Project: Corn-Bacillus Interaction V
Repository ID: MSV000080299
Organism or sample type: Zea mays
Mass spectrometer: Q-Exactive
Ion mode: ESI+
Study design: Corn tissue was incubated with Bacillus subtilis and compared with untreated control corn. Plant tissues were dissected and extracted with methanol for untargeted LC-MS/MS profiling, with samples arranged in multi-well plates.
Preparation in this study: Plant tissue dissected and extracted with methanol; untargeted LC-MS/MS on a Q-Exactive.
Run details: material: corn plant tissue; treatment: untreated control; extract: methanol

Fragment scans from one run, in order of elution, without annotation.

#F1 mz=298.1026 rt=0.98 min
88.0394, 80; 136.0618, 280; 138.0565, 30;
163.0404, 20; 166.0500, 1000; 167.0538, 103;
192.0655, 56; 235.0750, 42; 281.0817, 34

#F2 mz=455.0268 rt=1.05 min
147.0449, 90; 153.0562, 72; 157.0517, 227;
163.0391, 1000; 164.0445, 161; 171.0653, 635;
234.9718, 72; 237.0072, 301; 255.0206, 72;
294.0940, 329

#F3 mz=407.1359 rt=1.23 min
150.0187, 270; 154.0515, 98; 167.0237, 128;
182.0448, 1000; 183.0502, 57; 210.0398, 776;
211.0447, 65; 218.9992, 52; 228.0500, 275;
237.0072, 389

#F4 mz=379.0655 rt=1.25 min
92.0328, 61; 140.0697, 108; 147.0459, 414;
160.1488, 55; 169.0275, 209; 232.9310, 125;
233.0270, 1000; 250.9416, 96; 304.7976, 61;
379.0699, 81

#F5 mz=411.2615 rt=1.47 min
116.0707, 190; 171.1509, 41; 177.0562, 32;
213.1235, 1000; 214.1267, 118; 234.1148, 55;
250.9405, 26; 301.1425, 23; 329.1557, 22

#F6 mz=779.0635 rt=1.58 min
158.9968, 142; 163.0391, 1000; 177.0074, 152;
218.9970, 169; 237.0072, 979; 255.0176, 401;
264.9911, 160; 273.0280, 159; 409.0074, 148;
454.9983, 511

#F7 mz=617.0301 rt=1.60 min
150.9916, 408; 158.9967, 195; 163.0391, 1000;
177.0071, 284; 220.9972, 240; 237.0072, 781;
255.0175, 274; 264.9864, 428; 282.9966, 193;
454.9985, 794

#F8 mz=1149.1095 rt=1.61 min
163.0391, 1000; 164.0446, 95; 218.9997, 82;
237.0073, 564; 255.0177, 221; 264.9910, 101;
273.0331, 79; 409.0080, 144; 436.9951, 100;
454.9981, 424

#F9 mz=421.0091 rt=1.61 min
163.0392, 213; 251.9715, 551; 265.9512, 167;
269.9819, 1000; 311.9931, 152; 317.9817, 286;
335.9926, 404; 354.0032, 285; 361.9718, 322;
379.9832, 255

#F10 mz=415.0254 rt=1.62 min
119.0094, 111; 132.9873, 347; 135.0441, 75;
145.0286, 89; 163.0391, 1000; 164.0427, 112;
223.0221, 52; 225.0174, 47; 234.9868, 94;
283.0236, 43

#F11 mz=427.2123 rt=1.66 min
145.0285, 160; 163.0394, 111; 177.0548, 1000;
178.0585, 142; 215.1393, 239; 240.0180, 270;
298.0223, 124; 322.0234, 104; 343.1656, 436;
344.1677, 104

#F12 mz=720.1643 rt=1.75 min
147.0441, 61; 185.0424, 108; 186.0189, 29;
203.0554, 30; 231.0116, 64; 231.0511, 54;
366.0153, 33; 366.0798, 1000; 367.0829, 178;
377.0854, 119

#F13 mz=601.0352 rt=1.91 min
131.0016, 163; 147.0441, 1000; 148.0475, 111;
149.0122, 115; 150.9915, 215; 158.9966, 153;
177.0071, 190; 239.0236, 177; 264.9865, 266;
454.9980, 304

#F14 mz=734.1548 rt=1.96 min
166.0522, 59; 178.0500, 433; 179.0534, 197;
180.0550, 59; 194.0450, 64; 196.0609, 114;
197.0668, 47; 218.0426, 79; 380.0954, 1000;
381.0985, 209

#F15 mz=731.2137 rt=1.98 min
150.0551, 95; 166.0500, 163; 178.0499, 1000;
179.0534, 101; 194.0448, 192; 195.0483, 24;
196.0605, 257; 197.0637, 28; 212.0554, 71

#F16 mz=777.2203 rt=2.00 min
166.0499, 872; 167.0534, 82; 181.0370, 124;
194.0448, 1000; 195.0483, 109; 196.0605, 599;
212.0554, 397; 224.0555, 942; 225.0593, 130;
242.0658, 223

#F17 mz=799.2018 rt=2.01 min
185.0422, 795; 186.0457, 55; 191.0553, 137;
203.0526, 172; 209.9851, 33; 231.0477, 481;
232.0515, 41; 396.0903, 141; 426.1009, 1000;
427.1041, 208

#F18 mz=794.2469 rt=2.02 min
166.0499, 174; 181.0369, 99; 194.0449, 192;
196.0605, 614; 197.0639, 67; 212.0554, 118;
224.0555, 1000; 225.0593, 126; 242.0659, 526;
243.0690, 63

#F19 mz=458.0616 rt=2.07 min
84.9605, 144; 237.0287, 162; 254.0336, 1000;
270.0282, 640; 272.0443, 889; 288.0397, 165;
292.0131, 161; 294.0280, 912; 310.0236, 196;
312.0384, 855

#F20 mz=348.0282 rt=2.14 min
151.9794, 160; 181.9899, 382; 209.9849, 1000;
212.0014, 157; 221.9850, 206; 237.9797, 227;
239.9958, 411; 255.9902, 396; 265.9744, 338;
307.0005, 186

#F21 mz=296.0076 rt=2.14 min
84.9599, 1000; 102.9703, 185; 120.9809, 88;
200.0299, 200; 240.0179, 64; 246.0356, 60;
256.0196, 483; 274.0301, 107; 277.9967, 145;
296.0074, 302

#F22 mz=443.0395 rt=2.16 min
84.9598, 1000; 86.0966, 154; 102.9704, 203;
166.0499, 182; 224.0267, 314; 240.0177, 301;
258.0286, 196; 268.0131, 164; 277.9969, 371;
296.0072, 473

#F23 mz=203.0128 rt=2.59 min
84.9607, 83; 127.0284, 123; 139.9823, 236;
141.0260, 470; 150.0313, 1000; 159.0365, 66;
162.0098, 62; 198.0104, 44

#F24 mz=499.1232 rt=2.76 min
84.0813, 23; 135.0451, 22; 145.0303, 26;
163.0391, 1000; 164.0444, 96; 319.0872, 107;
339.0504, 58

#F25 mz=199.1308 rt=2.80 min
88.9685, 238; 100.0757, 250; 125.0025, 405;
128.9508, 1000; 135.9454, 377; 146.9614, 887;
153.9560, 262; 158.0031, 236; 158.9636, 370;
199.1306, 541

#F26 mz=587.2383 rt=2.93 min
86.0606, 171; 106.0129, 49; 145.0624, 68;
280.1570, 111; 310.9019, 54; 313.1248, 66;
314.1459, 63; 426.6974, 57; 569.2334, 83;
587.2387, 1000

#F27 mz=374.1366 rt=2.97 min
84.0450, 33; 133.0625, 36; 146.0601, 114;
166.0500, 1000; 167.0535, 103; 194.0479, 71;
300.1744, 36; 311.1065, 40; 330.1807, 104;
332.1966, 68

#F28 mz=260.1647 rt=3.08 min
84.9604, 22; 90.9768, 167; 120.0819, 17;
172.9543, 46; 188.1447, 17; 195.9706, 14;
216.1050, 41; 237.8875, 14; 237.9121, 45;
260.1642, 1000

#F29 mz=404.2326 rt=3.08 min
81.0706, 36; 149.1337, 34; 188.0595, 32;
195.1402, 71; 333.1382, 79; 340.1812, 103;
341.1838, 27; 372.2032, 460; 373.2057, 126;
404.2290, 1000

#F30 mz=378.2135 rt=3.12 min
81.0343, 27; 97.0654, 38; 136.0619, 1000;
137.0665, 68; 193.1252, 85; 335.2506, 22;
336.1260, 87; 337.1260, 159; 338.1306, 21;
362.2697, 125

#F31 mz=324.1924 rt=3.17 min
163.0411, 56; 166.0499, 1000; 167.0541, 107;
232.9310, 63; 248.1309, 51; 263.1284, 33;
279.1335, 325; 306.1669, 313; 307.1733, 50;
308.1526, 31

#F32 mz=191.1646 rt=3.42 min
105.0700, 294; 105.9630, 447; 107.9600, 316;
116.9664, 397; 128.0193, 683; 133.0649, 682;
139.9821, 560; 149.9549, 154; 165.0636, 460;
167.9772, 1000

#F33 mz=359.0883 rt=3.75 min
95.0500, 28; 110.0615, 30; 123.0452, 37;
138.0551, 47; 166.0501, 1000; 167.0534, 116;
194.0449, 149; 206.9325, 26; 221.0560, 45;
224.9437, 28

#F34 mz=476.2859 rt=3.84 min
81.0706, 42; 95.0865, 33; 107.0859, 26;
109.1019, 26; 119.0854, 125; 135.0813, 25;
136.0634, 76; 152.0568, 1000; 173.1194, 26;
476.2878, 229

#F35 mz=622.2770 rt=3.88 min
221.0573, 66; 251.0678, 71; 278.0737, 154;
349.1808, 255; 350.1907, 67; 475.2333, 79;
493.2345, 923; 494.2371, 251; 577.2642, 81;
622.2772, 1000

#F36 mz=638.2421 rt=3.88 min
201.0211, 136; 268.0644, 176; 294.0446, 151;
312.0497, 748; 331.1631, 148; 349.1680, 285;
365.1529, 191; 383.1567, 276; 509.2096, 179;
638.2420, 1000

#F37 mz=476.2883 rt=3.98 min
109.1023, 36; 119.0871, 32; 152.0569, 1000;
153.0425, 27; 153.0621, 52; 458.2757, 148;
459.2796, 48; 476.2872, 234

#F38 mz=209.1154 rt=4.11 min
80.9481, 49; 84.9598, 1000; 85.9631, 55;
102.9703, 205; 120.9808, 80; 125.9863, 118;
143.9968, 340; 145.0006, 57; 149.0600, 91;
192.1049, 77

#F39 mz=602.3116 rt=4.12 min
116.0176, 58; 231.0435, 88; 242.1245, 60;
326.2211, 88; 334.2249, 59; 352.2304, 142;
409.2587, 62; 455.2575, 1000; 456.2612, 280;
457.2680, 67

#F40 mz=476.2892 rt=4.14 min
81.0707, 84; 89.0605, 38; 133.1021, 36;
152.0567, 1000; 273.1873, 27; 274.1897, 26;
291.1996, 127; 347.2203, 141; 365.2363, 40;
444.2666, 82

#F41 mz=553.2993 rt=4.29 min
90.9774, 24; 93.0712, 20; 98.0426, 19;
109.1018, 21; 157.0905, 18; 184.0763, 98;
236.1556, 23; 553.2982, 1000

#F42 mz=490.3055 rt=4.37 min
81.0706, 35; 120.0821, 35; 121.0658, 56;
136.0629, 58; 152.0569, 1000; 317.2141, 43;
336.2196, 50; 473.2218, 143; 474.2269, 32;
490.3060, 317

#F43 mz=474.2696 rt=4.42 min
81.0706, 33; 93.0707, 27; 95.0865, 24;
107.0870, 25; 119.0867, 24; 145.1029, 24;
152.0568, 1000; 153.0615, 39; 197.8906, 25;
442.2497, 32

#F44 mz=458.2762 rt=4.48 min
105.0706, 67; 117.0709, 54; 119.0866, 55;
133.1023, 58; 136.0619, 1000; 137.0663, 47;
152.0569, 913; 159.1189, 119; 355.1902, 42;
458.2776, 407

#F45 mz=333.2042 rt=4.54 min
81.0704, 39; 90.9776, 21; 91.0547, 26;
95.0864, 31; 105.0710, 26; 133.1020, 22;
202.1110, 27; 222.0396, 21; 315.1982, 28;
333.2092, 1000

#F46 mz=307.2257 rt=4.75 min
81.0701, 441; 93.0699, 339; 95.0491, 381;
95.0855, 366; 107.0856, 610; 113.0598, 1000;
249.1859, 275; 275.2000, 774; 291.1948, 496;
307.2293, 651

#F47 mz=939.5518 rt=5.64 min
497.1813, 189; 556.1955, 742; 557.1973, 389;
597.2000, 124; 629.2253, 1000; 630.2278, 571;
631.2248, 199; 661.2516, 545; 662.2540, 344;
663.2487, 124

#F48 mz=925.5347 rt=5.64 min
497.1821, 164; 498.1845, 72; 556.1957, 1000;
557.1984, 550; 558.1967, 162; 569.2042, 82;
587.2134, 43; 629.2252, 821; 630.2279, 479;
631.2270, 172

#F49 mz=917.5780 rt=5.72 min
479.2456, 79; 493.2603, 48; 537.2504, 59;
551.2658, 1000; 552.2706, 602; 553.2760, 131;
607.2548, 43; 639.2830, 182; 640.2855, 78;
917.5792, 86

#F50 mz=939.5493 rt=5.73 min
497.1824, 164; 556.1961, 591; 557.1979, 333;
558.1945, 111; 629.2251, 1000; 630.2279, 531;
631.2266, 181; 661.2520, 500; 662.2540, 318;
663.2514, 124

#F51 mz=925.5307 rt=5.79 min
497.1812, 167; 498.1855, 73; 556.1962, 1000;
557.1987, 541; 558.1963, 155; 569.2163, 52;
629.2249, 842; 630.2275, 488; 631.2253, 170;
647.2531, 56

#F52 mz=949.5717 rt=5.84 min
495.2414, 164; 621.2349, 132; 627.2615, 141;
628.2488, 123; 629.2595, 323; 639.2438, 203;
670.2640, 700; 671.2708, 1000; 672.2744, 402;
949.5715, 132

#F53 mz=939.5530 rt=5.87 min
497.1826, 169; 556.1956, 777; 557.1978, 444;
558.1956, 135; 597.2009, 125; 629.2251, 1000;
630.2280, 534; 631.2272, 168; 661.2512, 504;
662.2539, 352

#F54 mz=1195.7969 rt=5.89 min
347.1410, 413; 403.2036, 891; 404.2069, 402;
439.2036, 283; 459.2655, 590; 495.2668, 481;
515.3289, 1000; 516.3327, 546; 617.2794, 269;
663.4563, 313

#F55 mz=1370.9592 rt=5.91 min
383.1410, 160; 439.2031, 425; 495.2658, 1000;
496.2689, 338; 551.3282, 592; 552.3317, 220;
607.3910, 515; 608.3949, 225; 663.4539, 677;
664.4573, 352

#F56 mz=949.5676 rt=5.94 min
495.2414, 142; 611.2468, 141; 627.2465, 146;
628.2505, 143; 629.2607, 330; 639.2449, 211;
670.2638, 756; 671.2701, 1000; 672.2737, 349;
949.5637, 167

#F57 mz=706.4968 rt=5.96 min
383.1407, 345; 439.2032, 591; 440.2065, 140;
495.2658, 1000; 496.2689, 238; 551.3282, 459;
552.3314, 136; 607.3910, 441; 608.3943, 146;
663.4537, 293

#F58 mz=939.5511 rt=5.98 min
497.1813, 196; 498.1847, 101; 556.1958, 718;
557.1979, 418; 558.1973, 121; 629.2249, 1000;
630.2279, 542; 631.2265, 187; 661.2512, 452;
662.2534, 263

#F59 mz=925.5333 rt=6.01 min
497.1813, 164; 498.1830, 72; 556.1958, 1000;
557.1982, 473; 558.1969, 170; 569.2047, 78;
629.2248, 801; 630.2274, 457; 631.2404, 137;
647.2518, 76

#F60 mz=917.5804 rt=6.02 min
479.2448, 60; 537.2513, 59; 551.2656, 1000;
552.2704, 608; 553.2750, 140; 607.2563, 54;
639.2827, 186; 640.2855, 84; 641.2630, 56;
917.5797, 84

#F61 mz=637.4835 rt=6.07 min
223.1444, 1000; 251.1390, 423; 269.1495, 922;
311.1595, 441; 363.2647, 301; 381.2753, 575;
423.2856, 779; 465.3326, 409; 577.4583, 489;
637.4798, 351

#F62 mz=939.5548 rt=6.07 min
497.1807, 177; 556.1960, 970; 557.1977, 531;
558.1976, 173; 597.1995, 112; 629.2249, 1000;
630.2276, 544; 631.2250, 175; 661.2513, 382;
662.2540, 241

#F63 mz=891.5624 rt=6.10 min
423.2182, 696; 424.2231, 262; 569.2736, 250;
570.2629, 284; 571.2549, 682; 572.2582, 248;
612.2581, 806; 613.2645, 1000; 614.2688, 312;
891.5630, 184

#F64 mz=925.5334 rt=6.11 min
497.1815, 175; 552.2078, 106; 556.1958, 1000;
557.1984, 559; 558.1945, 144; 569.2032, 103;
629.2249, 676; 630.2271, 358; 631.2266, 106;
646.2335, 92

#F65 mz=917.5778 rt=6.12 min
503.2452, 136; 551.2656, 1000; 552.2704, 637;
553.2758, 142; 579.2641, 106; 581.2399, 151;
607.2534, 108; 639.2831, 315; 640.2877, 143;
917.5769, 176

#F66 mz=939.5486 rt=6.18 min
497.1815, 193; 527.2040, 184; 556.1959, 899;
557.1978, 451; 558.1956, 144; 629.2251, 1000;
630.2277, 628; 631.2247, 190; 661.2524, 436;
662.2548, 220

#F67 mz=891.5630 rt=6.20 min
423.2180, 830; 424.2221, 368; 495.2393, 224;
569.2532, 242; 570.2443, 325; 571.2547, 732;
572.2584, 298; 612.2581, 872; 613.2643, 1000;
614.2681, 322

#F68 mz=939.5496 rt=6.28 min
497.1817, 160; 556.1957, 810; 557.1978, 439;
558.1973, 154; 629.2249, 1000; 630.2277, 537;
631.2248, 198; 661.2506, 390; 662.2541, 234;
663.2507, 91

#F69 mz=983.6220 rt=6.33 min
432.2086, 109; 535.2449, 104; 547.2373, 220;
548.2374, 148; 575.2403, 123; 607.2552, 1000;
608.2607, 680; 609.2692, 186; 886.5557, 175;
887.5546, 139

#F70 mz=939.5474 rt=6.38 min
497.1819, 229; 556.1956, 1000; 557.1976, 526;
558.1967, 172; 601.2297, 210; 602.2327, 188;
629.2251, 976; 630.2276, 525; 661.2506, 327;
662.2540, 216

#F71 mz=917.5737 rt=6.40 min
503.2446, 1000; 504.2480, 355; 552.2745, 426;
565.2456, 651; 579.2616, 715; 581.2774, 379;
607.2549, 402; 639.2820, 716; 640.2888, 494;
641.2971, 500

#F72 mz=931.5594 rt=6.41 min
313.2732, 73; 565.2448, 1000; 566.2502, 805;
567.2545, 225; 593.2391, 135; 621.2341, 136;
622.2383, 61; 653.2606, 526; 654.2650, 251;
655.2721, 71

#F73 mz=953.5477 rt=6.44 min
515.2048, 344; 571.2318, 333; 587.2267, 811;
588.2325, 462; 643.2277, 629; 644.2125, 306;
675.2421, 1000; 676.2433, 506; 677.2463, 182;
953.5417, 512

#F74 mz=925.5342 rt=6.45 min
556.1959, 894; 557.1989, 557; 558.1971, 206;
614.1943, 183; 615.1962, 195; 629.2254, 1000;
630.2275, 589; 631.2268, 189; 646.2245, 168;
647.2225, 194

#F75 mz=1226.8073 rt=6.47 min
188.0830, 23; 203.1067, 154; 217.1592, 26;
219.1747, 92; 259.1691, 1000; 260.1724, 163

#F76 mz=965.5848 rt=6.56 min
536.2434, 491; 595.2564, 612; 655.2800, 975;
656.2885, 390; 686.2981, 715; 687.2949, 621;
933.5807, 714; 934.5739, 612; 949.5869, 397;
965.5978, 1000

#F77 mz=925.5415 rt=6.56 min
497.1812, 173; 556.1958, 1000; 557.1982, 566;
558.1965, 179; 571.2399, 84; 629.2248, 949;
630.2278, 533; 631.2312, 179; 646.2349, 132;
647.2379, 135

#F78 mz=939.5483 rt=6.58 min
497.1815, 175; 556.1955, 891; 557.1976, 457;
601.2303, 314; 602.2322, 297; 629.2249, 1000;
630.2277, 541; 631.2273, 177; 661.2509, 336;
662.2545, 185

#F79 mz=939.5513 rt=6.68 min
497.1816, 181; 556.1957, 993; 557.1984, 508;
558.1959, 165; 569.2050, 87; 629.2250, 1000;
630.2277, 575; 631.2261, 186; 661.2512, 368;
662.2537, 188

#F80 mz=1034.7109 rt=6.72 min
81.0709, 141; 95.0856, 185; 134.9818, 1000;
347.2192, 315; 575.5034, 147; 597.4847, 625;
598.4882, 501; 599.4936, 139; 709.4780, 447;
710.4789, 397

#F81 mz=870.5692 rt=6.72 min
459.2173, 117; 460.2242, 97; 461.2321, 77;
492.2518, 29; 519.2380, 43; 533.2545, 1000;
534.2576, 203; 592.2679, 319; 593.2755, 953;
594.2788, 200

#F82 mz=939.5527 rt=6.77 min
497.1810, 199; 556.1960, 1000; 557.1983, 565;
558.1968, 153; 569.2017, 88; 629.2250, 873;
630.2280, 542; 631.2272, 172; 661.2510, 279;
662.2565, 163

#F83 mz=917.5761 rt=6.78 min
503.2446, 985; 552.2726, 389; 565.2453, 818;
579.2606, 919; 580.2643, 443; 607.2534, 527;
621.2713, 841; 622.2750, 403; 639.2817, 1000;
640.2856, 428

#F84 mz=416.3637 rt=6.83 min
122.0726, 28; 150.0676, 237; 151.0755, 1000;
152.0800, 133; 164.0833, 48; 177.0912, 44;
191.1067, 293; 192.1101, 43; 205.1230, 23;
416.3651, 671

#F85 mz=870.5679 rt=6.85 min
459.2174, 116; 460.2245, 90; 461.2323, 76;
505.2170, 29; 519.2380, 38; 533.2546, 1000;
534.2575, 176; 592.2681, 332; 593.2758, 922;
594.2789, 165

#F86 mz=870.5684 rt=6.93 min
459.2174, 123; 460.2242, 96; 461.2316, 82;
505.2176, 31; 519.2384, 41; 533.2545, 1000;
534.2574, 207; 592.2679, 291; 593.2755, 861;
594.2788, 178

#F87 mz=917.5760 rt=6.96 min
465.2282, 363; 503.2442, 1000; 504.2480, 419;
552.2720, 446; 565.2444, 866; 579.2612, 824;
580.2646, 432; 607.2545, 827; 639.2819, 718;
885.5517, 578
